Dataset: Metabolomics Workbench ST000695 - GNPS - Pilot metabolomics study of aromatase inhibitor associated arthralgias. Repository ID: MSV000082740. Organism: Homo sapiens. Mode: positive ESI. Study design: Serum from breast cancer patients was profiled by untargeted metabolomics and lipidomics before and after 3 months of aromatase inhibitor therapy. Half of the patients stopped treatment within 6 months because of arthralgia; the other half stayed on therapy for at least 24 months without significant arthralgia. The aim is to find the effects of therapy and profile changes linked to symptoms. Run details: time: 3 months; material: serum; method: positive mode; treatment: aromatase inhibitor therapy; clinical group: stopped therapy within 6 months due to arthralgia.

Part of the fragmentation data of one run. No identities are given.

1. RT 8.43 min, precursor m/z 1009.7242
m/z,интенсивность
184.073,11.7
815.697,100.0
1009.723,20.0

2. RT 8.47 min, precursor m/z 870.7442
m/z,интенсивность
59.063,2.0
184.073,6.1
632.635,4.4
794.681,10.2
812.614,36.8
812.690,1.5
837.679,1.7
838.677,1.6
852.725,1.8
870.743,100.0

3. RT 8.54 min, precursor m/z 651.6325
m/z,интенсивность
264.269,15.6
265.270,19.0
266.274,12.6
267.280,3.9
282.285,3.0
283.278,3.7
615.619,10.7
631.612,4.9
633.626,100.0
651.638,30.1

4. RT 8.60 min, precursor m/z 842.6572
m/z,интенсивность
116.967,5.8
184.073,35.1
185.076,3.6
195.036,100.0
237.080,1.9
630.622,8.1
648.632,1.8
783.585,2.0
784.581,15.8
824.701,2.4

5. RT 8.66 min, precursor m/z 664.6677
m/z,интенсивность
59.063,11.5
278.287,3.2
279.289,5.3
280.287,2.8
628.642,3.3
629.536,4.8
646.641,29.7
647.555,2.9
647.672,1.7
664.665,100.0

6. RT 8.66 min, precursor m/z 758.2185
m/z,интенсивность
184.074,12.1
221.085,2.7
281.051,13.0
299.058,1.8
341.018,6.5
355.071,4.5
415.039,6.0
429.086,8.4
503.106,11.7
758.220,100.0

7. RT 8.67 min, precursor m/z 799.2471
m/z,интенсивность
59.063,7.1
184.075,12.0
217.018,39.3
393.037,2.7
411.045,57.2
591.044,2.2
605.061,8.1
605.084,11.0
781.075,2.6
799.249,100.0

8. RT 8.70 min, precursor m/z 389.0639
m/z,интенсивность
114.952,1.2
116.968,26.4
134.979,4.2
152.989,2.1
195.036,100.0
329.005,1.7
371.054,19.2
389.065,6.2

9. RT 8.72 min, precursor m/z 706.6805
m/z,интенсивность
59.063,9.7
333.278,9.9
339.288,8.3
385.347,18.1
547.474,12.6
629.526,4.4
630.621,5.8
671.564,21.1
689.565,8.2
706.678,100.0

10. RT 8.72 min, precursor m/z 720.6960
m/z,интенсивность
59.063,7.8
59.072,1.2
184.073,2.1
369.347,7.7
579.529,13.7
579.559,1.9
644.635,5.0
662.640,2.3
703.571,3.1
720.694,100.0

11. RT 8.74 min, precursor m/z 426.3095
m/z,интенсивность
101.061,18.8
217.145,4.2
336.852,6.5
336.875,9.3
354.872,15.4
372.872,4.1
391.214,5.0
409.282,53.1
417.318,4.3
426.309,100.0

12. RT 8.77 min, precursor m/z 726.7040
m/z,интенсивность
59.062,15.7
369.349,43.7
370.359,18.4
495.443,16.7
549.487,16.1
619.631,11.7
667.475,11.0
668.616,49.7
709.617,10.8
726.713,100.0

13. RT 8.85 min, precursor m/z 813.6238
m/z,интенсивность
184.073,100.0
477.384,2.5
672.640,2.3
795.675,4.0

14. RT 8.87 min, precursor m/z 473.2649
m/z,интенсивность
59.062,22.6
116.970,22.0
134.977,5.8
195.037,86.0
200.061,7.1
237.083,63.9
279.097,51.9
295.202,8.6
388.209,5.0
473.265,100.0

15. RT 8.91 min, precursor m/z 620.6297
m/z,интенсивность
266.285,19.2
284.296,3.3
354.374,7.6
426.229,1.1
525.217,1.2
537.260,0.9
540.456,1.0
602.620,24.6
603.567,1.8
620.629,100.0

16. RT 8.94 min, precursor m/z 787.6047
m/z,интенсивность
184.073,33.6
185.075,2.5
769.641,1.0
787.603,100.0

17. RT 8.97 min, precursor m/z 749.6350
m/z,интенсивность
59.063,1.5
252.267,2.1
264.268,22.1
282.278,3.4
432.350,3.0
433.350,3.2
602.619,1.7
614.621,7.4
632.628,100.0
650.637,29.5

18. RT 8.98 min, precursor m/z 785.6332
m/z,интенсивность
59.063,10.4
184.072,100.0
185.075,5.5
672.616,6.8
725.567,13.8
749.618,9.7
750.625,4.3
767.641,4.8
768.578,21.0
783.121,4.4

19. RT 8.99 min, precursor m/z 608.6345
m/z,интенсивность
254.287,0.9
268.299,29.1
286.310,4.2
340.355,8.1
590.622,26.5
591.597,0.9
608.635,100.0

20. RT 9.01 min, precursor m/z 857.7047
m/z,интенсивность
184.073,10.8
185.076,0.9
195.036,3.5
758.567,1.0
762.503,5.3
774.534,2.0
792.546,4.8
822.604,1.2
822.704,1.3
857.717,100.0

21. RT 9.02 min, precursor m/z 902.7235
m/z,интенсивность
59.062,10.9
184.073,11.9
195.036,24.6
253.089,100.0
603.542,4.4
629.479,5.8
708.701,27.4
843.619,47.1
844.669,6.6
867.714,10.7

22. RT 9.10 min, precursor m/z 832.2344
m/z,интенсивность
184.073,4.9
221.083,3.5
281.053,6.7
341.018,3.4
355.070,20.3
415.034,2.2
429.084,2.5
503.108,3.5
649.526,2.8
832.238,100.0

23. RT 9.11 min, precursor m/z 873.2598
m/z,интенсивность
59.062,7.4
184.073,39.7
185.074,5.4
195.037,10.6
813.522,3.3
815.694,19.3
855.693,5.4
856.736,8.1
870.466,4.1
873.267,100.0

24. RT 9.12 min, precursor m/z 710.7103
m/z,интенсивность
59.062,12.1
278.285,2.5
279.288,1.9
493.423,2.0
634.658,2.1
646.659,2.2
647.650,25.9
652.658,2.8
665.668,9.8
710.710,100.0

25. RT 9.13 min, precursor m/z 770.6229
m/z,интенсивность
184.073,9.5
473.355,3.2
499.376,6.6
525.388,3.2
547.473,25.9
549.479,9.9
688.647,10.7
712.374,3.8
753.579,3.4
770.617,100.0

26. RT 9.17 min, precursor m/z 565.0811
m/z,интенсивность
116.968,2.5
195.036,23.7
268.951,4.3
310.996,3.7
329.007,13.5
353.041,2.7
371.053,100.0
565.083,9.3

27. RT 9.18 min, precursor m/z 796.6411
m/z,интенсивность
161.132,2.6
184.074,3.2
499.374,4.7
501.390,8.6
523.379,10.2
525.392,6.0
573.485,37.7
575.503,2.2
779.613,1.8
796.639,100.0

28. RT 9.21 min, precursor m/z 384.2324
m/z,интенсивность
59.052,2.9
117.091,4.7
135.105,1.8
157.105,2.5
175.134,4.4
288.929,2.6
309.198,3.0
309.223,2.3
367.271,24.0
384.234,100.0

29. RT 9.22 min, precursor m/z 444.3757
m/z,интенсивность
59.061,27.2
185.117,2.6
195.037,10.6
250.175,27.0
347.305,10.6
384.203,3.7
409.330,11.5
409.378,3.8
427.389,7.8
444.380,100.0

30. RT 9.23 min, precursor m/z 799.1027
m/z,интенсивность
184.076,2.0
217.019,51.4
262.254,3.8
411.046,100.0
500.484,1.9
597.496,2.5
605.073,22.8
780.720,9.5
780.748,3.2
799.102,16.6

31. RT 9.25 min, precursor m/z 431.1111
m/z,интенсивность
116.969,16.8
134.979,4.1
152.990,2.8
165.096,1.6
195.036,60.4
237.083,100.0
431.110,13.7

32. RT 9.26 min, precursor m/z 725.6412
m/z,интенсивность
59.063,66.6
195.033,31.5
369.340,32.5
370.353,72.3
453.401,36.0
494.418,50.1
542.501,17.5
662.662,29.0
665.639,38.8
708.637,100.0

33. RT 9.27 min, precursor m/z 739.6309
m/z,интенсивность
59.061,2.5
440.390,2.0
441.381,2.6
494.417,2.8
521.448,6.4
680.622,15.5
680.646,4.7
681.636,10.6
721.504,2.5
739.630,100.0

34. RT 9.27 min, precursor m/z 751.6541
m/z,интенсивность
59.062,19.4
545.469,6.5
710.377,44.0
751.656,100.0

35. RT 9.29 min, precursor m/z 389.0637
m/z,интенсивность
116.968,27.7
134.978,3.5
152.989,1.8
195.036,100.0
329.007,1.4
371.055,18.2
389.063,6.0

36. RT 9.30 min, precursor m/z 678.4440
m/z,интенсивность
292.300,4.6
360.350,2.4
361.356,6.3
362.358,6.9
363.361,3.0
641.634,5.2
642.634,18.5
643.638,100.0
660.664,17.8
661.641,1.9

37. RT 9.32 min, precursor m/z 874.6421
m/z,интенсивность
195.037,4.5
217.018,42.9
528.415,1.3
577.475,1.1
601.516,1.5
680.621,95.1
797.577,1.0
857.726,2.3
874.652,100.0

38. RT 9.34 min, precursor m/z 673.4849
m/z,интенсивность
358.337,16.9
358.356,2.5
369.354,4.3
370.343,2.6
479.307,10.7
479.321,9.8
638.617,100.0
638.671,5.1
656.488,3.4
656.590,3.4

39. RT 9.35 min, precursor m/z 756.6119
m/z,интенсивность
184.074,4.0
337.242,15.9
355.249,3.0
397.297,1.5
551.523,1.6
696.535,1.2
696.578,23.1
714.616,1.6
754.120,1.6
756.603,100.0

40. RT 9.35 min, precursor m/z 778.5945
m/z,интенсивность
59.063,7.0
221.047,22.4
237.041,11.4
461.297,8.2
473.328,23.6
491.344,16.6
696.593,32.9
725.606,13.4
743.620,100.0
761.629,23.9

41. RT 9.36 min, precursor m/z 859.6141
m/z,интенсивность
184.072,3.4
195.036,60.1
599.504,4.6
600.508,15.1
764.512,4.4
776.543,6.0
799.572,7.6
801.663,4.5
841.567,4.7
859.613,100.0

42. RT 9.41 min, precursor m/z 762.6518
m/z,интенсивность
463.378,7.8
465.394,14.1
467.409,9.9
489.393,10.4
491.409,7.0
517.424,7.0
573.487,8.4
575.503,8.5
680.620,8.7
762.657,100.0

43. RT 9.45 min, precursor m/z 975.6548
m/z,интенсивность
116.969,5.4
195.036,67.1
780.552,3.4
781.554,22.5
781.621,5.6
893.696,3.8
893.728,7.9
915.550,3.5
915.628,6.2
975.664,100.0

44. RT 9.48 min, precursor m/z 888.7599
m/z,интенсивность
277.217,6.8
575.503,5.6
577.516,20.0
589.482,41.7
591.497,15.5
601.518,14.0
603.533,5.8
615.497,31.0
871.736,61.9
888.760,100.0

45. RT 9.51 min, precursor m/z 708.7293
m/z,интенсивность
59.064,10.5
277.216,10.5
295.226,24.7
369.352,100.0
370.350,8.0
663.452,12.1
663.574,14.3
667.245,11.1
673.586,10.6
708.731,82.4

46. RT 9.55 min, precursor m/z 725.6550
m/z,интенсивность
59.065,25.8
326.307,29.1
451.382,37.3
452.375,76.6
480.410,34.4
524.490,50.7
542.484,44.2
566.520,50.5
666.480,23.8
707.712,100.0

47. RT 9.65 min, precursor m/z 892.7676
m/z,интенсивность
546.457,16.6
592.498,36.6
593.499,36.6
595.471,51.7
597.486,100.0
603.532,15.7
604.531,16.6
605.536,15.8
619.521,27.3
875.714,67.7

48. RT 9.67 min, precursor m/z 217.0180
m/z,интенсивность
55.060,2.1
98.976,4.3
111.047,6.0
115.964,3.5
155.072,13.0
157.979,3.1
158.013,3.3
173.081,8.6
175.986,6.3
217.021,100.0

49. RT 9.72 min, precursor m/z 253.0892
m/z,интенсивность
59.063,38.2
88.937,1.7
114.953,2.4
116.968,62.5
134.978,5.3
152.989,2.8
195.036,100.0
253.089,14.1

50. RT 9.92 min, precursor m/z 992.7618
m/z,интенсивность
217.017,2.2
411.049,1.8
647.502,14.1
671.519,3.5
695.497,2.6
797.653,5.2
798.667,60.2
975.592,2.4
975.682,2.8
992.762,100.0

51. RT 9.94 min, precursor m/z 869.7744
m/z,интенсивность
547.471,41.7
548.475,69.3
550.490,47.9
572.475,54.7
573.486,31.2
574.490,62.7
576.506,54.2
596.475,48.9
598.490,42.5
852.714,100.0

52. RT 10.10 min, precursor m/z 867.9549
m/z,интенсивность
523.473,34.3
535.472,44.3
547.478,33.2
564.801,44.6
573.495,23.8
578.516,42.5
578.534,34.7
579.524,100.0
580.532,85.0
850.723,24.8

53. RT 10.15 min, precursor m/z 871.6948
m/z,интенсивность
549.488,50.4
550.491,83.7
573.488,43.3
574.491,79.5
575.503,53.4
576.507,100.0
597.488,42.0
598.492,95.2
600.506,46.7
854.730,99.3

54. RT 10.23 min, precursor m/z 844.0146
m/z,интенсивность
184.074,37.9
250.247,36.5
523.471,30.6
544.545,100.0
547.471,32.7
551.518,30.0
571.470,75.5
577.533,51.1
785.604,86.9
826.807,62.9

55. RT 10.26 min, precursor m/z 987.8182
m/z,интенсивность
59.063,2.9
195.036,4.5
549.493,4.6
872.783,5.8
905.742,8.0
905.765,3.4
919.665,8.3
927.692,38.7
970.870,3.3
987.817,100.0

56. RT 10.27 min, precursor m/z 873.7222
m/z,интенсивность
573.486,47.5
574.489,61.9
575.500,84.0
576.504,100.0
578.520,44.8
599.501,70.4
600.504,94.5
601.519,33.0
602.520,53.3
856.744,93.8

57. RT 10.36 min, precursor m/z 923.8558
m/z,интенсивность
311.237,6.9
575.505,4.6
576.508,6.3
577.520,67.2
578.523,100.0
623.504,13.8
624.507,30.6
649.519,14.2
650.523,35.2
906.763,26.7

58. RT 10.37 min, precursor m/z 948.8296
m/z,интенсивность
311.238,5.5
339.290,4.4
601.521,12.5
603.535,100.0
625.519,4.7
627.534,7.7
647.502,9.9
649.520,35.9
651.536,10.2
931.776,20.0

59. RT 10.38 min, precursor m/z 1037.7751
m/z,интенсивность
195.036,83.2
843.688,17.4
843.741,5.1
848.774,9.5
849.789,5.3
853.719,10.4
855.736,10.1
879.740,7.6
984.712,5.3
1037.774,100.0

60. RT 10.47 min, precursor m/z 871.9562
m/z,интенсивность
250.253,36.6
572.580,100.0
573.496,47.9
574.507,29.2
574.600,58.4
575.488,28.9
576.503,25.1
599.491,27.7
600.607,31.1
854.734,38.2

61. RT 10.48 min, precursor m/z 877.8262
m/z,интенсивность
575.502,11.0
576.508,46.4
577.512,92.1
578.517,100.0
579.527,74.7
580.530,56.1
602.524,42.1
603.527,86.6
604.531,76.3
860.771,23.3

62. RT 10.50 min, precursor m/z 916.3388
m/z,интенсивность
59.063,2.2
609.898,0.7
610.872,7.2
611.878,71.8
612.885,64.8
613.891,25.5
614.892,2.9
916.337,100.0

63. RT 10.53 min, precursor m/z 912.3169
m/z,интенсивность
591.534,35.8
607.854,16.9
608.861,20.8
609.867,18.3
610.872,13.4
613.520,9.2
625.519,10.3
894.865,24.2
895.772,9.7
912.314,100.0

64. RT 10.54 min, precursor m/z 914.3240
m/z,интенсивность
592.532,3.6
609.866,28.8
610.873,32.6
611.879,23.4
612.883,12.5
613.891,4.9
615.534,4.3
617.547,3.7
895.863,3.9
914.327,100.0

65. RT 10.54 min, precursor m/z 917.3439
m/z,интенсивность
611.878,5.7
612.885,73.6
613.892,41.3
614.893,3.4
917.345,100.0

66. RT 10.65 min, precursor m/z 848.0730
m/z,интенсивность
547.482,26.9
549.483,84.0
550.508,32.3
551.515,30.7
574.586,52.1
575.502,100.0
576.515,28.0
577.517,55.6
603.513,44.3
830.753,21.4

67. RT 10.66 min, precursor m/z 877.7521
m/z,интенсивность
575.502,9.9
576.506,18.8
577.515,85.7
578.519,100.0
579.532,9.3
580.534,14.6
603.531,66.4
604.535,86.8
860.776,15.8
874.982,6.0

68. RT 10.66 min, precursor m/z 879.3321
m/z,интенсивность
576.505,3.5
577.516,25.6
578.521,81.9
579.525,100.0
580.528,30.6
581.539,3.5
603.533,10.7
604.537,44.3
605.541,63.9
606.543,20.7

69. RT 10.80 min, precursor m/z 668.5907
m/z,интенсивность
135.116,1.5
147.116,2.1
148.120,1.3
161.132,2.2
162.135,1.6
243.210,1.4
244.214,1.5
369.351,39.6
370.355,100.0
371.358,70.0

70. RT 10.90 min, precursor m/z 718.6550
m/z,интенсивность
135.116,1.7
147.116,2.2
149.133,1.6
161.132,2.9
203.181,1.5
243.209,2.5
369.350,100.0
397.381,20.3
701.614,1.8
718.649,37.1

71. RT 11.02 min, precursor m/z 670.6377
m/z,интенсивность
135.117,1.5
147.117,1.8
161.132,2.0
162.135,1.5
175.147,1.2
244.213,1.5
369.351,38.3
370.355,100.0
371.358,67.9
670.641,35.5

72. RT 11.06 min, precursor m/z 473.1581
m/z,интенсивность
59.064,3.2
116.968,13.0
134.978,2.7
152.991,1.4
195.036,69.8
201.046,1.5
237.082,100.0
279.094,18.9
412.968,1.8
473.155,18.6

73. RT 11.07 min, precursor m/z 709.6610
m/z,интенсивность
59.062,34.4
195.035,7.8
412.397,2.7
651.511,2.8
664.448,4.2
674.395,7.0
674.543,2.8
691.691,4.4
691.728,2.8
709.661,100.0

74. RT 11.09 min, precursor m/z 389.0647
m/z,интенсивность
116.968,26.3
134.978,3.9
152.990,1.8
195.036,100.0
329.008,1.4
371.054,18.3
389.064,6.9

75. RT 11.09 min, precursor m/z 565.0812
m/z,интенсивность
116.969,2.0
195.035,20.5
268.953,2.3
310.996,4.5
329.007,13.7
353.038,2.0
369.863,1.3
371.053,100.0
565.079,10.3

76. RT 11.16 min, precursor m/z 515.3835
m/z,интенсивность
59.062,12.4
116.968,13.0
119.087,4.6
195.034,25.3
237.082,77.3
385.024,5.5
454.980,12.0
455.010,28.6
498.448,28.3
515.384,100.0

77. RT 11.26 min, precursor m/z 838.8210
m/z,интенсивность
537.524,25.9
551.502,13.3
565.550,100.0
579.532,7.5
593.587,4.6
761.506,4.7
778.607,6.8
779.612,5.4
780.549,5.2
821.793,10.1

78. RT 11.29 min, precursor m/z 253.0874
m/z,интенсивность
59.063,41.0
88.938,2.7
114.953,2.3
116.968,73.9
134.978,5.2
152.989,2.3
195.036,100.0
253.090,11.5

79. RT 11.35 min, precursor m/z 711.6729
m/z,интенсивность
59.063,38.5
195.034,4.2
217.015,2.7
237.091,3.6
622.423,3.5
640.415,4.7
640.437,7.9
658.464,3.6
676.434,11.3
711.672,100.0

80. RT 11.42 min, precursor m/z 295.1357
m/z,интенсивность
59.063,1.4
114.952,1.1
116.968,47.2
134.978,5.6
152.988,2.3
195.036,88.4
196.039,1.1
237.083,100.0
295.136,4.5

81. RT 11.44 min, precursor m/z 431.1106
m/z,интенсивность
116.968,15.1
134.978,3.4
152.988,1.2
195.036,66.0
237.083,100.0
431.112,9.4

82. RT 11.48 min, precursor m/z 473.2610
m/z,интенсивность
59.062,17.2
116.967,15.9
134.979,5.5
195.036,92.5
237.082,100.0
279.094,19.6
412.973,6.6
413.036,1.6
419.149,1.2
473.263,92.1

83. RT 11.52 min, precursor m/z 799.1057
m/z,интенсивность
217.018,51.8
393.035,3.7
411.047,100.0
587.059,4.0
587.085,1.7
605.078,33.3
781.112,1.0
799.100,16.1

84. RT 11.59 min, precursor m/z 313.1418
m/z,интенсивность
65.042,8.3
91.055,82.3
105.029,9.4
119.090,5.9
149.023,100.0
205.085,21.4
226.991,15.7
269.039,20.8
296.196,25.5
296.240,13.9

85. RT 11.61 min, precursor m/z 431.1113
m/z,интенсивность
116.968,15.3
134.979,3.7
152.990,1.1
195.036,65.2
237.083,100.0
431.114,9.2

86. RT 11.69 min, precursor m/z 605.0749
m/z,интенсивность
217.017,100.0
217.101,1.4
411.046,87.7
545.248,1.0
605.074,10.4

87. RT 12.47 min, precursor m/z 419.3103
m/z,интенсивность
71.088,12.8
127.149,11.1
149.024,74.1
195.035,21.4
275.165,16.1
293.175,10.5
314.984,30.7
358.955,11.6
402.343,10.1
419.313,100.0

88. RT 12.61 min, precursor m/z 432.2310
m/z,интенсивность
116.968,20.0
119.085,52.0
135.080,22.7
195.036,60.4
196.038,41.9
237.083,57.8
238.086,90.6
281.138,8.2
372.170,5.5
415.211,100.0

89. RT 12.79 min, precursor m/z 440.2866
m/z,интенсивность
87.045,84.2
101.060,55.4
115.076,95.4
195.039,59.5
203.127,100.0
231.157,64.7
354.254,56.6
405.283,98.4
423.260,79.9
423.291,61.9

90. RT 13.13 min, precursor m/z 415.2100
m/z,интенсивность
119.085,18.1
195.036,8.8
221.090,4.2
232.989,3.9
295.194,6.6
332.958,4.3
355.127,4.5
357.139,4.2
398.311,5.1
415.210,100.0

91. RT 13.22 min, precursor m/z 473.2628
m/z,интенсивность
59.063,12.1
116.968,17.8
134.980,4.7
152.988,2.1
195.036,94.2
237.083,100.0
279.093,17.3
388.205,4.9
412.965,3.3
473.264,75.3

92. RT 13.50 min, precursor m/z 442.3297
m/z,интенсивность
59.051,7.8
59.063,3.6
117.090,7.9
175.131,9.7
233.175,4.8
357.146,4.2
382.191,13.0
384.234,12.8
425.311,80.9
442.335,100.0

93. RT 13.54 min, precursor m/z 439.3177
m/z,интенсивность
59.063,3.2
195.035,14.3
217.017,10.6
297.186,7.2
353.245,16.8
356.973,3.0
357.148,3.3
376.167,7.1
379.184,3.1
439.320,100.0

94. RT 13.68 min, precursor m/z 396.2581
m/z,интенсивность
59.063,100.0
101.059,24.7
149.023,64.3
249.074,7.6
325.220,9.2
343.229,9.2
378.186,9.6
379.211,29.4
379.248,41.2
396.258,96.3

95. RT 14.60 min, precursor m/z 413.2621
m/z,интенсивность
148.888,5.7
217.018,9.2
219.022,7.7
232.983,48.5
250.994,15.3
293.004,66.1
311.016,18.2
353.030,9.0
396.269,6.8
413.266,100.0

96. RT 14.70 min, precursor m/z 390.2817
m/z,интенсивность
116.968,42.7
117.971,14.6
134.977,5.8
195.035,100.0
196.039,96.4
349.060,4.8
354.263,12.3
355.288,5.6
372.055,37.2
373.311,6.5

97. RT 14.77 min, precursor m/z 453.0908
m/z,интенсивность
195.037,2.0
210.186,1.4
217.017,29.5
259.065,100.0
260.319,1.3
277.073,1.8
332.957,4.5
368.252,1.3
392.986,3.1
453.093,34.0

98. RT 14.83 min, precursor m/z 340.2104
m/z,интенсивность
59.063,3.5
131.068,1.4
217.017,5.3
239.002,10.2
247.163,3.7
265.183,1.7
299.024,2.5
322.200,7.8
323.212,7.1
340.209,100.0

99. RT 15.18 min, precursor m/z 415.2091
m/z,интенсивность
119.086,22.9
195.036,6.8
217.017,4.1
221.086,6.0
232.989,3.0
295.201,4.3
303.082,5.9
355.030,3.0
355.113,4.5
415.210,100.0

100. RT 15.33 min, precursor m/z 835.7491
m/z,интенсивность
59.062,5.1
184.072,13.9
536.464,6.6
561.487,5.0
564.510,8.6
576.510,6.5
652.515,3.1
652.595,15.0
776.585,40.2
835.750,100.0
